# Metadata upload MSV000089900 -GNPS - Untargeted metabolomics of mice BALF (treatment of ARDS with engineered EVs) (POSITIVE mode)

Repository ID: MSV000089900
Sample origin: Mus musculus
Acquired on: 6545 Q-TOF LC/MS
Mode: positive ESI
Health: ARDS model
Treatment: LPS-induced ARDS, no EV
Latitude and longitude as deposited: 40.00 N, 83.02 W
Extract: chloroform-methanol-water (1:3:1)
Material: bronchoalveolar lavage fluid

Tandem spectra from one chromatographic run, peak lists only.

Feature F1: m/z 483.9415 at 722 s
peak 89.0585 1.00
peak 177.1129 0.89
peak 221.1387 0.80
peak 298.1683 0.68
peak 133.0872 0.63
peak 232.1294 0.49
peak 265.1663 0.49
peak 243.1485 0.45
peak 302.1777 0.39
peak 276.1545 0.35
peak 301.8469 0.33
peak 477.2742 0.33
peak 144.0737 0.30
peak 309.1913 0.30

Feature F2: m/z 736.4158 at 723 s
peak 736.4167 1.00
peak 735.9346 0.01

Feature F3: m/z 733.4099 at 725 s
peak 733.4079 1.00
peak 133.0865 0.03
peak 725.4150 0.02
peak 724.9897 0.02
peak 646.6024 0.02
peak 639.4517 0.02
peak 728.5491 0.02
peak 731.3357 0.02
peak 703.4488 0.02
peak 240.1121 0.01
peak 703.4100 0.01
peak 166.0866 0.01
peak 704.4019 0.01
peak 328.1808 0.01
peak 221.1473 0.01
peak 725.9218 0.01

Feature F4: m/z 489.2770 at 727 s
peak 489.2773 1.00
peak 89.0594 0.02
peak 221.1377 0.02
peak 263.1439 0.01
peak 474.9184 0.01
peak 460.2556 0.01
peak 90.0636 0.01
peak 133.0855 0.01
peak 350.1813 0.01

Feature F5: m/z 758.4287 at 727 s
peak 758.4303 1.00
peak 757.9274 0.01

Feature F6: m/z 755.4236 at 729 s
peak 755.4219 1.00
peak 753.9047 0.03
peak 725.4280 0.02
peak 739.7387 0.01
peak 240.1208 0.01
peak 725.9265 0.01
peak 674.9834 0.01
peak 747.4329 0.01
peak 582.3458 0.01
peak 608.0399 0.01
peak 732.1175 0.01

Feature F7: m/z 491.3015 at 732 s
peak 491.3029 1.00
peak 243.1540 0.06
peak 177.1131 0.03
peak 265.1664 0.03
peak 221.1391 0.02
peak 89.0583 0.02
peak 133.0861 0.02
peak 287.1808 0.02
peak 309.1924 0.01
peak 199.1274 0.01
peak 155.0992 0.01
peak 124.0805 0.01
peak 353.2196 0.01
peak 353.7211 0.01
peak 266.1743 0.01
peak 234.9804 0.01

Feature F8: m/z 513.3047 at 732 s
peak 513.3057 1.00
peak 89.0615 0.01
peak 320.1837 0.01
peak 507.2993 0.01
peak 506.9716 0.01
peak 210.1146 0.01
peak 254.1453 0.01
peak 133.0862 0.01
peak 111.0611 0.01
peak 473.7619 0.01
peak 221.1397 0.01

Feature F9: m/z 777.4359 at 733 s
peak 777.4357 1.00
peak 765.0108 0.02
peak 747.4354 0.02
peak 232.1278 0.01
peak 769.4568 0.01
peak 177.1141 0.01
peak 60.0801 0.01
peak 661.3860 0.01
peak 237.8772 0.01
peak 133.0862 0.01
peak 306.1527 0.01
peak 566.5659 0.01
peak 89.0579 0.01
peak 613.8242 0.01
peak 754.3923 0.01
peak 129.9693 0.01
peak 747.9416 0.01
peak 247.1549 0.01

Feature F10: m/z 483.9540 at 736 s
peak 483.9545 1.00
peak 437.2334 0.06
peak 177.1096 0.05
peak 254.1377 0.05
peak 210.1163 0.04
peak 353.2133 0.03
peak 477.2776 0.03
peak 265.1622 0.02
peak 58.9946 0.01
peak 64.0288 0.01

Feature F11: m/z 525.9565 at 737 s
peak 525.9559 1.00
peak 520.6502 0.18
peak 520.9826 0.09
peak 221.1384 0.06
peak 505.9750 0.06
peak 506.3171 0.06
peak 89.0587 0.05
peak 317.7081 0.04
peak 446.9417 0.03
peak 515.2733 0.03
peak 177.1118 0.03
peak 510.6058 0.02
peak 133.0872 0.02
peak 154.0743 0.02
peak 302.7871 0.02
peak 353.2193 0.02
peak 402.9238 0.02
peak 199.1254 0.02
peak 321.1201 0.01
peak 471.1193 0.01

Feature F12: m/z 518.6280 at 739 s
peak 518.6271 1.00
peak 73.0646 0.04
peak 243.1593 0.02
peak 87.0414 0.02
peak 417.7147 0.02
peak 157.9662 0.01
peak 133.0841 0.01
peak 409.8869 0.01
peak 486.2916 0.01
peak 177.1101 0.01
peak 243.0969 0.01

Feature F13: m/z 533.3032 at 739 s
peak 533.3033 1.00
peak 219.1120 0.02
peak 331.2090 0.01
peak 513.2675 0.01
peak 262.1294 0.01
peak 263.1393 0.01
peak 221.1366 0.01
peak 328.6732 0.01
peak 133.0905 0.01
peak 527.9716 0.01
peak 453.9239 0.01
peak 527.6454 0.01
peak 232.1305 0.01

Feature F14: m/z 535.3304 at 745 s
peak 535.3309 1.00
peak 243.1529 0.03
peak 133.0869 0.02
peak 265.1692 0.02
peak 199.1278 0.02
peak 221.1396 0.02
peak 309.1898 0.01
peak 177.1112 0.01
peak 89.0591 0.01
peak 397.2463 0.01
peak 146.0925 0.01
peak 102.0694 0.01
peak 419.2599 0.01
peak 529.3300 0.01
peak 441.7781 0.01
peak 155.1062 0.01
peak 441.2681 0.01

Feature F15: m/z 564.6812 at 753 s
peak 564.6802 1.00
peak 133.0860 0.03
peak 243.1523 0.02
peak 221.1385 0.02
peak 265.1648 0.02
peak 177.1151 0.01
peak 199.1262 0.01
peak 89.0601 0.01
peak 441.2752 0.01
peak 309.1921 0.01
peak 397.2381 0.01
peak 155.0990 0.01
peak 456.2840 0.01
peak 320.8748 0.01
peak 322.2063 0.01

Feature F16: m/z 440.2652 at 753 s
peak 440.2650 1.00
peak 243.1519 0.05
peak 89.0621 0.04
peak 210.1167 0.04
peak 221.1381 0.04
peak 301.8439 0.04
peak 177.1161 0.04
peak 287.1772 0.03
peak 435.2642 0.03
peak 408.2411 0.02
peak 324.2031 0.02
peak 326.2011 0.02
peak 397.2436 0.02
peak 316.8637 0.02
peak 331.1974 0.02
peak 272.8245 0.02
peak 391.7251 0.02
peak 360.8754 0.02
peak 166.0910 0.02
peak 87.0418 0.01
peak 265.1636 0.01
peak 353.2200 0.01
peak 359.8915 0.01
peak 302.1797 0.01
peak 254.1437 0.01
peak 436.0190 0.01
peak 276.1610 0.01
peak 257.8125 0.01
peak 369.9763 0.01
peak 178.1197 0.01
peak 435.5198 0.01

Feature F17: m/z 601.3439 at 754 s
peak 601.3490 1.00
peak 124.0815 0.01
peak 155.0985 0.01
peak 221.1391 0.01
peak 133.0851 0.01
peak 89.0599 0.01
peak 191.2332 0.01
peak 463.2698 0.01
peak 572.5947 0.01
peak 102.0681 0.01
peak 276.1526 0.01
peak 111.0389 0.01
peak 333.6614 0.01

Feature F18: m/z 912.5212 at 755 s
peak 912.5232 1.00
peak 912.0244 0.01

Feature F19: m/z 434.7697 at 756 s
peak 434.7697 1.00
peak 279.8404 0.07
peak 177.1145 0.04
peak 221.1387 0.04
peak 287.1799 0.03
peak 243.1536 0.03
peak 133.0858 0.03
peak 89.0581 0.02
peak 73.0662 0.02
peak 309.1974 0.02
peak 73.0245 0.01
peak 124.0804 0.01
peak 146.0949 0.01
peak 339.2094 0.01
peak 280.1796 0.01
peak 229.8445 0.01
peak 371.2267 0.01
peak 274.1222 0.01
peak 265.1650 0.01
peak 353.2193 0.01
peak 367.8878 0.01
peak 117.0892 0.01
peak 327.2058 0.01
peak 412.7552 0.01

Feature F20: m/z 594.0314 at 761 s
peak 594.0310 1.00
peak 133.0864 0.03
peak 265.1641 0.02
peak 221.1418 0.02
peak 309.1924 0.01
peak 243.1499 0.01
peak 558.6929 0.01
peak 89.0600 0.01
peak 441.2986 0.01
peak 486.3051 0.01
peak 177.1104 0.01
peak 295.1862 0.01
peak 397.2407 0.01
peak 155.0963 0.01
peak 565.0120 0.01
peak 494.2708 0.01
peak 287.1743 0.01
peak 80.0567 0.01
peak 462.2773 0.01
peak 131.0695 0.01
peak 579.6898 0.01
peak 419.7589 0.01
peak 266.1670 0.01
peak 441.2700 0.01
peak 175.0942 0.01
peak 507.8102 0.01
peak 113.0597 0.01
peak 588.3504 0.01

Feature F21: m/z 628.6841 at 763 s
peak 628.6844 1.00
peak 609.0359 0.04
peak 608.6975 0.03
peak 243.1537 0.03
peak 221.1390 0.02
peak 609.3679 0.02
peak 274.1781 0.02
peak 344.2199 0.02
peak 593.7011 0.02
peak 133.0859 0.01
peak 471.7952 0.01
peak 286.1718 0.01
peak 80.0530 0.01
peak 606.9978 0.01
peak 623.3604 0.01
peak 89.0596 0.01
peak 625.3748 0.01
peak 480.4563 0.01
peak 314.8651 0.01
peak 515.8210 0.01
peak 623.0533 0.01
peak 622.3796 0.01
peak 602.6837 0.01

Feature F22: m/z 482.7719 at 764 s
peak 482.7723 1.00
peak 478.7921 0.10
peak 133.0865 0.04
peak 247.1284 0.04
peak 468.0331 0.02
peak 478.3070 0.02
peak 390.7045 0.02
peak 469.9927 0.02
peak 461.4785 0.02
peak 479.0533 0.02
peak 178.1146 0.02
peak 479.0201 0.02
peak 467.7942 0.02
peak 347.6573 0.02
peak 479.2723 0.02
peak 255.1245 0.01
peak 309.1881 0.01
peak 177.1103 0.01
peak 446.9015 0.01
peak 298.1735 0.01
peak 221.1409 0.01
peak 89.0587 0.01
peak 400.0283 0.01
peak 470.7622 0.01

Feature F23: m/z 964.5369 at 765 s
peak 964.5366 1.00
peak 866.7618 0.02
peak 770.4300 0.02
peak 934.5617 0.01
peak 273.1278 0.01
peak 952.2967 0.01
peak 942.5033 0.01
peak 274.0814 0.01

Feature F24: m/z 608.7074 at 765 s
peak 608.7063 1.00
peak 265.1659 0.03
peak 221.1377 0.03
peak 177.1130 0.02
peak 243.1532 0.01
peak 133.0888 0.01
peak 573.8524 0.01
peak 514.6508 0.01
peak 579.3512 0.01
peak 219.1175 0.01
peak 102.0679 0.01
peak 464.2864 0.01
peak 199.1261 0.01
peak 419.2542 0.01
peak 551.3420 0.01
peak 529.4613 0.01
peak 155.0950 0.01
peak 551.8334 0.01
peak 375.2360 0.01
peak 442.2688 0.01
peak 485.7990 0.01
peak 353.2253 0.01
peak 351.2084 0.01

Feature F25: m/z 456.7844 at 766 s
peak 456.7852 1.00
peak 243.1516 0.07
peak 221.1429 0.07
peak 133.0866 0.06
peak 265.1641 0.06
peak 199.1292 0.05
peak 89.0604 0.04
peak 102.0676 0.03
peak 397.2494 0.03
peak 177.1123 0.03
peak 353.2208 0.03
peak 279.8407 0.02
peak 367.8895 0.02
peak 266.1897 0.02
peak 324.1999 0.02
peak 280.1793 0.02
peak 155.1004 0.02
peak 397.9117 0.02
peak 310.1961 0.02
peak 111.0714 0.01
peak 443.0843 0.01
peak 426.9254 0.01
peak 288.6897 0.01
peak 323.8682 0.01

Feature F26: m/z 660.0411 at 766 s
peak 660.0408 1.00
peak 644.3625 0.01
peak 653.8102 0.01
peak 658.3857 0.01
peak 653.7130 0.01

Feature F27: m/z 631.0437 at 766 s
peak 631.0427 1.00
peak 133.0864 0.04
peak 221.1395 0.03
peak 254.1423 0.02
peak 144.0782 0.02
peak 346.2041 0.02
peak 448.9350 0.02
peak 309.1947 0.01
peak 625.3597 0.01
peak 232.1324 0.01
peak 243.1387 0.01
peak 188.1031 0.01
peak 287.1643 0.01
peak 210.1143 0.01
peak 177.1108 0.01
peak 199.1260 0.01
peak 536.6469 0.01
peak 595.3516 0.01
peak 327.2048 0.01
peak 331.1892 0.01
peak 80.0558 0.01
peak 265.1642 0.01
peak 89.0593 0.01
peak 73.0631 0.01
peak 190.1165 0.01
peak 624.8912 0.01
peak 474.2671 0.01

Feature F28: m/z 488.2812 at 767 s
peak 488.2782 1.00
peak 484.2899 0.08
peak 484.5378 0.06
peak 133.0868 0.04
peak 243.1481 0.03
peak 483.7994 0.02
peak 218.1122 0.02
peak 473.5370 0.02
peak 292.8293 0.02
peak 380.8982 0.01
peak 307.1774 0.01
peak 485.7870 0.01
peak 134.0900 0.01
peak 465.5522 0.01
peak 89.0592 0.01
peak 322.1712 0.01
peak 351.9617 0.01
peak 221.1343 0.01
peak 351.1954 0.01
peak 284.1318 0.01
peak 484.7778 0.01
peak 477.5016 0.01
peak 483.7615 0.01

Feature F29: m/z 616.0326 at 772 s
peak 616.0308 1.00
peak 592.4794 0.08
peak 457.9876 0.08
peak 375.2157 0.07
peak 254.1490 0.05
peak 221.1366 0.04
peak 597.5922 0.02
peak 177.1104 0.02
peak 614.3672 0.01
peak 613.9970 0.01
peak 113.1219 0.01
peak 460.9134 0.01
peak 594.3762 0.01
peak 592.5906 0.01
peak 594.7405 0.01
peak 458.0827 0.01
peak 568.6798 0.01
peak 499.7561 0.01
peak 177.0772 0.01
peak 594.1475 0.01
peak 580.6717 0.01
peak 595.1490 0.01
peak 592.6241 0.01
peak 595.9446 0.01

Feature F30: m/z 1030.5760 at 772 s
peak 1030.5748 1.00
peak 1027.2275 0.02
peak 824.7410 0.02
peak 1019.0770 0.02
peak 1026.5920 0.02
peak 994.1353 0.02
peak 987.0682 0.02
peak 357.8509 0.02
peak 851.7507 0.01
peak 1003.5721 0.01
peak 998.5634 0.01
peak 1000.0056 0.01
peak 913.2455 0.01
peak 994.2629 0.01
